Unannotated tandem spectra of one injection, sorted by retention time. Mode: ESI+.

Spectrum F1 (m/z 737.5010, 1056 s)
- 574.390/100
- 576.404/67
- 184.072/59
- 500.841/21

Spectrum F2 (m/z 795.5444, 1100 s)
- 184.073/100
- 104.107/65
- 333.719/39

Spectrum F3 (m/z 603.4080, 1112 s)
- 561.362/100
- 562.382/32

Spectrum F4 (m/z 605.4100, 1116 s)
- 563.385/100
- 562.382/38

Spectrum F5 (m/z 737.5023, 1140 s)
- 184.074/100
- 149.024/62

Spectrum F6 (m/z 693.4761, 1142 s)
- 184.073/100
- 525.300/93

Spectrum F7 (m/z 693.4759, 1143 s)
- 184.073/100
- 525.298/53

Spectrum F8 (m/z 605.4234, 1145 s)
- 334.242/100
- 437.236/96
- 184.073/73

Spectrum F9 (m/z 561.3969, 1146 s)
- 393.209/100

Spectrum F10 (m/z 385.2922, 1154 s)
- 385.294/100
- 217.105/1

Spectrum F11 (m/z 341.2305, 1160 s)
- 341.231/100
- 149.023/3
- 193.050/2
- 157.101/1
- 135.117/1

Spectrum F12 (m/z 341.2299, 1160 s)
- 341.230/100
- 149.023/3
- 193.050/2

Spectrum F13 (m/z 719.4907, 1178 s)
- 677.474/100
- 678.478/39
- 184.073/37

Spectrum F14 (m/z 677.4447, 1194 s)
- 184.073/100
- 115.087/39

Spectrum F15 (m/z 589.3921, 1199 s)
- 421.205/100

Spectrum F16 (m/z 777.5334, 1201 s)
- 184.074/100
- 520.373/63
- 735.520/58

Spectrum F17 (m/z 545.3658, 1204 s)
- 377.178/100
- 184.074/38
- 149.024/29

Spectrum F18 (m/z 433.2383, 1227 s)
- 433.238/100
- 159.117/4
- 98.984/3
- 133.102/3
- 95.086/3
- 119.087/2
- 406.065/2
- 157.101/2
- 171.117/2
- 223.113/2

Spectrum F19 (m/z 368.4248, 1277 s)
- 368.426/100
- 368.117/20
- 368.065/4
- 367.106/1

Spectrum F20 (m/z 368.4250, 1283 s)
- 368.425/100
- 368.116/13
- 368.064/5
- 367.106/1

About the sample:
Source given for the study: environmental samples
MS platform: Q Exactive
Preparation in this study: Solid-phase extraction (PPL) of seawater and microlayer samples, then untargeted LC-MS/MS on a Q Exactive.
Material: total organic matter
Extract: solid-phase extraction (PPL)
Setting: seaspray mesocosm
Title: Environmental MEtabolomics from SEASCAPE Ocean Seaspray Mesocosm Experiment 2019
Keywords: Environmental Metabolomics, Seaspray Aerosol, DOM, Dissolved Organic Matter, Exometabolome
